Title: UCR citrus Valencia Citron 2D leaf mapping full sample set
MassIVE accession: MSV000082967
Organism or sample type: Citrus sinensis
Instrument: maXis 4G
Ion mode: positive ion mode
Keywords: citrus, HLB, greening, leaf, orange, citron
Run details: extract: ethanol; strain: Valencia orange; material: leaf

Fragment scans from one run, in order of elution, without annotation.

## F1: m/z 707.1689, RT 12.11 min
229.1501 61
237.9784 63
255.2160 52
298.9620 65
336.9641 43
341.0121 50
355.0648 48
371.1051 47
373.0979 123
385.9124 45
432.1048 48
529.8896 45
541.1495 56
619.0010 87
639.6804 50
646.6940 63
661.5493 54
707.1705 999

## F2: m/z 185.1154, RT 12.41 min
116.9732 103
117.9788 126
121.9661 83
123.0167 146
161.9622 146
162.9828 249
163.9611 79
163.9888 91
165.9821 99
171.0781 79
173.9814 197
179.9829 99
180.9889 122
185.1132 999

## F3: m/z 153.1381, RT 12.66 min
80.0432 76
94.0734 79
121.9662 999
122.9730 71
123.9650 634
131.9616 252
133.9573 201
142.9828 68
144.9805 410
145.9886 57
146.9767 113
147.9798 71
153.1403 209

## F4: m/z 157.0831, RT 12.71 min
98.9471 68
103.9559 121
116.9713 52
121.0848 72
121.9652 999
122.9694 52
123.9656 338
124.0906 105
124.9669 93
132.9678 64
133.9593 246
135.9794 89
144.9801 359
146.9802 238
149.0695 109
154.0670 101
157.0794 149

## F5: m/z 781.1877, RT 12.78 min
148.9355 88
184.8929 98
225.0356 75
227.0373 75
287.0108 95
299.0647 118
301.0431 88
301.0664 166
358.0766 150
359.0351 101
371.0991 248
373.1057 153
374.1114 108
432.0815 78
445.0959 147
446.1306 88
613.3343 173
781.1896 999

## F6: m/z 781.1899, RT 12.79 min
200.8645 42
225.0461 55
299.0682 139
311.1576 42
359.0220 46
371.0908 76
372.1008 63
372.1640 35
373.0996 76
445.1218 63
447.1388 43
448.1147 44
482.8550 59
484.7693 47
561.9603 39
634.4371 46
779.4841 50
781.1926 999

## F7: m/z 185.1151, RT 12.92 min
84.9610 93
102.9522 62
114.9497 69
116.9735 48
129.9667 76
132.9645 79
134.9661 79
142.9511 76
145.9523 82
148.9615 76
149.9708 69
150.9797 127
161.9675 395
162.9719 58
162.9952 271
163.9899 144
179.9794 120
185.1152 999

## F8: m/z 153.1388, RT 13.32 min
92.9516 99
110.0732 121
120.0088 157
121.9661 999
123.9514 67
123.9666 94
125.0695 134
131.9595 394
133.9577 107
144.9809 143
146.9799 170
153.1368 663

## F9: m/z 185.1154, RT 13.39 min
115.9681 50
116.9489 42
125.0316 63
127.9734 61
132.9675 45
140.9980 50
143.9509 71
156.0862 63
162.9953 74
163.9616 92
163.9841 166
167.9290 61
171.9699 34
173.9366 61
173.9952 61
179.1317 69
182.1782 85
185.1157 999

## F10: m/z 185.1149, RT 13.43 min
74.9359 81
115.9476 71
117.9800 67
148.9495 50
161.9787 74
162.9790 67
163.9900 251
179.0408 46
185.1165 999

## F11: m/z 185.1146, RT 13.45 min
114.9563 66
117.9840 61
125.0523 45
127.9743 66
128.9689 42
141.0651 38
148.9615 50
160.9792 73
161.9692 208
161.9918 66
162.9943 45
163.9966 59
165.9795 47
166.9645 57
167.9863 50
179.9651 80
179.9873 66
185.1153 999

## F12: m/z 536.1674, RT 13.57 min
149.0467 162
160.9760 148
170.0185 138
190.8700 148
227.0192 143
268.9828 177
281.0520 153
283.0289 241
299.0602 999
301.0682 246
345.9783 217
359.0331 182
503.1080 207
504.1160 221
507.1338 148
519.1201 148
519.1794 143
536.1687 236

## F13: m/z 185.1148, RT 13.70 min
113.0697 57
114.9576 178
116.9731 68
117.9797 107
121.9719 78
128.0151 50
134.9584 64
140.9946 121
143.9613 325
161.9734 54
162.9630 93
162.9933 75
168.9180 96
169.9578 68
173.9874 61
175.0027 61
185.1165 999

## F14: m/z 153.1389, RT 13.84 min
109.0741 71
110.0653 44
121.9656 999
123.9662 108
131.9769 102
141.9882 64
144.9812 139
146.9792 190
147.9840 68
153.1377 884

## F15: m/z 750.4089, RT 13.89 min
219.0922 110
255.1313 46
300.0276 48
331.1512 52
387.2083 61
474.1578 64
485.7917 48
490.1843 52
505.1891 52
677.3032 73
693.3524 180
694.3577 98
695.3603 90
709.3766 999
710.3862 469
711.3798 355
712.3899 134
713.3820 91

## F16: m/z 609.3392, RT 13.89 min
191.0230 45
193.0081 62
207.1205 47
210.0863 53
255.1200 49
267.1331 68
268.9096 43
281.9190 39
330.0025 33
371.1540 37
381.1484 43
460.1877 43
510.5062 43
565.0463 47
605.9935 35
607.3969 45
607.5234 35
609.3394 999

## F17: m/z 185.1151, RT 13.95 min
114.9554 85
116.9693 123
123.1189 73
140.9963 50
143.9529 69
156.1364 69
158.9583 89
161.9679 474
163.9867 143
172.9862 73
179.9790 189
185.1159 999

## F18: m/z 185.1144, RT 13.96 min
115.9648 87
116.9692 65
119.9750 62
132.9620 62
140.9887 54
143.9675 102
161.9700 171
162.9938 134
163.9870 225
185.1152 999

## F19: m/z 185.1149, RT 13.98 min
94.9469 27
127.9759 98
132.9651 57
143.9560 47
161.9695 263
162.9933 137
163.9855 203
173.9806 45
179.9808 53
181.9733 53
185.1143 999

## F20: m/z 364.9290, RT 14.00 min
80.9461 89
168.0222 89
172.9977 96
173.0827 110
204.9991 96
209.0775 93
221.1150 89
230.8927 65
238.9827 72
286.1333 103
288.1378 96
303.9163 65
325.0330 69
345.1597 127
363.1505 137
363.1751 130
363.2150 79
364.9318 999

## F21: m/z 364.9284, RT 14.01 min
158.9612 69
190.9754 92
195.0974 119
196.0359 87
216.0050 73
227.0913 64
233.0794 87
240.1229 87
249.1142 96
282.8448 87
295.9005 87
303.1505 78
305.1300 87
318.2742 92
324.9122 55
363.2860 147
364.9313 999

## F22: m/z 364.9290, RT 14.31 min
87.9806 86
123.0416 92
145.0009 89
147.0119 80
151.0697 83
191.0680 107
237.1058 80
237.9819 224
256.1471 80
276.0747 74
297.0488 70
321.3008 86
340.0731 70
348.2597 74
362.9667 80
363.1723 147
363.2078 89
364.9282 999

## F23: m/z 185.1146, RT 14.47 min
114.9557 48
116.9721 113
133.9739 74
140.0485 104
140.9898 109
143.9510 109
162.9721 74
162.9881 82
173.9661 109
185.1151 999

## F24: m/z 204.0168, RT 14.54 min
121.9679 379
122.0716 110
131.9596 80
139.9743 97
144.9825 202
145.9842 93
146.0462 89
147.1036 97
150.1001 59
162.9057 101
162.9912 101
163.9982 76
180.9603 55
181.0024 999
182.9990 89
195.0025 84
204.0133 148

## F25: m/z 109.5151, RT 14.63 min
78.9965 121
80.9375 255
82.9366 145
88.0039 999
97.0103 448
98.0125 131
98.9639 55
106.0145 193

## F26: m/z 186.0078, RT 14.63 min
114.9572 285
115.9647 340
116.9721 168
132.9674 458
133.9708 189
134.9649 126
141.0000 201
143.9566 260
143.9855 130
144.9515 176
145.9551 201
148.9602 290
161.9689 999
162.9900 491
163.9634 479
163.9891 248
165.0006 210
181.9737 332

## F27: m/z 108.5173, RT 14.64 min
88.0016 67
96.0095 86
97.0111 99
98.0147 999
98.9495 270
105.0124 73

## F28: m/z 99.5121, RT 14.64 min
74.9418 65
83.9944 71
86.9998 63
88.0031 447
89.0023 399
91.9403 77
93.0003 71
96.0079 43
97.0088 999
97.0588 31
98.0061 307

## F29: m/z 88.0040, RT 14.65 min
77.4987 999
80.9343 312
88.0010 515

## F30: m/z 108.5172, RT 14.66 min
77.9991 20
80.9300 65
82.9297 48
82.9971 39
86.0060 61
87.0044 281
95.0073 24
96.0063 133
97.9831 22
98.0131 999
99.0967 23
99.9424 30

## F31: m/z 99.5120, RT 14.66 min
74.9362 79
78.9984 136
87.0038 71
88.0035 278
88.9975 91
96.0120 65
97.0088 999
98.0079 630

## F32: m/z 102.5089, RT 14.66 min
81.9961 128
88.0231 317
91.0014 999
91.9987 573
92.9998 114
97.0269 260
98.0071 133
99.0083 104
100.0060 303

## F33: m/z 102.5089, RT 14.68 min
79.0161 163
80.9376 58
81.9958 110
82.0243 80
82.9277 47
88.0243 500
89.9327 51
91.0007 999
91.9997 199
92.9481 56
97.0286 362
99.0052 47
100.0064 434
101.0024 121

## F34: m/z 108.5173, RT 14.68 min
74.9353 59
77.9998 328
80.9303 191
82.9296 83
86.0062 220
87.0034 999
88.0048 220
89.9307 108
95.0118 450
96.0088 460
98.0125 299
98.9412 176
99.9467 176
100.9356 93
101.0169 162
107.0152 162

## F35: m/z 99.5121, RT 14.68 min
74.9375 38
77.9989 58
78.9973 83
80.9977 91
82.9955 62
87.0030 316
88.0024 220
89.9580 36
90.0058 48
90.9503 99
93.0005 68
96.0100 145
97.0098 999
98.0089 107

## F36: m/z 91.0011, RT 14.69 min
77.9978 182
78.9979 164
79.0184 306
79.9964 110
86.9967 59
88.0033 999
89.0020 575
89.0178 160

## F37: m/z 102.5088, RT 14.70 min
79.0172 430
81.9928 55
85.0223 83
88.0238 999
91.0010 468
92.0066 166
93.9425 69
94.0089 101
94.9136 118
97.0290 264
99.0051 239
100.0087 45

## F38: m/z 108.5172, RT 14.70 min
77.9971 76
80.9327 133
81.9978 47
86.0056 62
87.0037 999
90.9413 45
95.0116 164
96.0090 607
98.0130 111
99.9473 123

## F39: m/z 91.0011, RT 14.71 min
78.9934 252
83.9973 373
87.0029 116
88.0041 999
88.0263 400
89.0021 762

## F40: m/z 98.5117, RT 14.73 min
78.0012 223
86.0051 268
87.0037 999
88.0207 63
90.9480 63
93.0001 58
95.0115 137
96.0093 739
96.0335 78
97.0080 258

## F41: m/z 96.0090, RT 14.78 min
83.9930 119
86.0071 122
91.9982 153
92.9992 999

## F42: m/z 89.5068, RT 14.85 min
77.9980 62
82.9972 29
86.0080 23
87.0039 999
88.0043 27

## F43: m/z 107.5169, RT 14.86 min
86.0084 936
87.0014 412
88.9339 809
95.0115 936
97.0264 999
98.9507 698

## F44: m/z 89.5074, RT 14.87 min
77.9977 60
81.9343 25
82.9954 30
86.0059 67
87.0037 999

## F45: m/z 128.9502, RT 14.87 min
78.9837 87
88.9848 105
97.0075 115
100.9405 183
105.0251 115
106.0367 307
106.0581 78
117.9326 55
118.0364 119
118.9416 183
118.9662 60
124.9553 87
128.9518 999

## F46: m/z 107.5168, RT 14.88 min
86.0054 999
88.9312 144
89.0070 202
89.9399 124
96.0063 196
97.9528 131

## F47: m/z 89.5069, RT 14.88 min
77.9986 105
86.0058 86
87.0039 999
87.0942 22

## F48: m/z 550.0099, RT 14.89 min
115.9584 150
131.9745 63
133.9678 275
172.8803 80
185.9546 73
204.0186 63
286.0023 78
339.9673 75
346.8238 71
432.7734 85
451.7773 66
470.9874 68
494.2521 92
495.9572 68
526.9951 999
527.4880 331
536.0325 75
539.0103 68

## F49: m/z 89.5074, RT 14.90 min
77.9981 78
86.0105 21
87.0038 999

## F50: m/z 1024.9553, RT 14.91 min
121.9644 76
216.9290 59
321.9281 68
677.9827 125
776.2426 61
777.9070 80
789.9921 295
841.5654 57
843.4757 73
889.9493 59
899.9219 57
1001.9362 999
1002.0459 76
1002.9365 160
1003.9467 464
1004.9600 64
1011.9829 85
1024.9575 869

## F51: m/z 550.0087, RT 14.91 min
113.9644 127
115.9590 304
133.9701 189
299.9227 114
320.9202 140
321.9292 147
341.9153 134
450.7004 104
451.9554 101
505.7617 111
518.2186 98
518.9936 101
526.4962 134
526.9051 124
526.9903 999
527.4958 264
527.9814 212
538.4868 98

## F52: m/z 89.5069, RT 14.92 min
77.9984 192
86.0060 100
87.0038 999
88.0040 51

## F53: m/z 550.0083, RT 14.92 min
74.9352 53
133.9664 144
156.9861 53
276.8554 50
283.9463 74
322.8085 51
344.9425 48
381.7996 48
424.7780 51
433.9395 51
453.9304 71
470.9802 101
526.9906 999
527.4995 170
528.1533 58
528.4949 92
531.4966 48
548.3482 85

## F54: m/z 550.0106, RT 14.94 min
115.9606 285
133.9722 85
151.9810 74
299.9276 78
321.9377 62
395.3165 65
401.9725 62
470.9844 152
471.0665 60
471.5050 69
510.0128 55
521.2658 55
521.4827 69
526.4971 88
526.9910 999
527.4867 92
527.9944 80
538.4935 115

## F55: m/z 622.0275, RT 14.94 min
149.9811 99
186.0196 57
210.9209 59
293.9217 81
324.9211 79
327.9996 81
331.9575 101
386.6692 74
450.7526 62
475.9896 59
484.7351 74
531.7143 76
540.0242 133
541.0285 59
547.1891 81
548.4784 101
549.7301 64
622.0286 999

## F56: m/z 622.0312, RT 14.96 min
179.9941 56
183.0136 46
243.9425 137
245.9346 67
246.9216 48
248.9797 52
254.9286 50
270.9875 52
272.9377 81
286.9414 69
290.9200 42
312.1839 48
349.9708 44
365.8315 42
538.0181 48
548.2190 52
575.1752 44
622.0280 999

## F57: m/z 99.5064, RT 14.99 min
77.9972 186
81.9948 26
82.9969 30
84.0507 22
87.0038 999
88.0042 75
88.9673 23
89.0051 37
90.9471 60
96.0090 401
97.0082 202
97.0578 33

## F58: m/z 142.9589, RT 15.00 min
78.9291 35
80.9468 64
90.9484 50
99.9362 37
107.9540 62
113.9656 44
118.9425 60
121.9456 64
121.9658 999
122.0208 68
123.9650 41
124.9375 35
126.9601 33
131.8927 29
131.9608 328
136.9553 114

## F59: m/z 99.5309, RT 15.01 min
77.9812 69
77.9986 256
79.0007 89
81.9381 128
86.0066 54
87.0036 999
87.1007 56
89.0025 54
90.9479 77
96.0102 212
97.0105 179
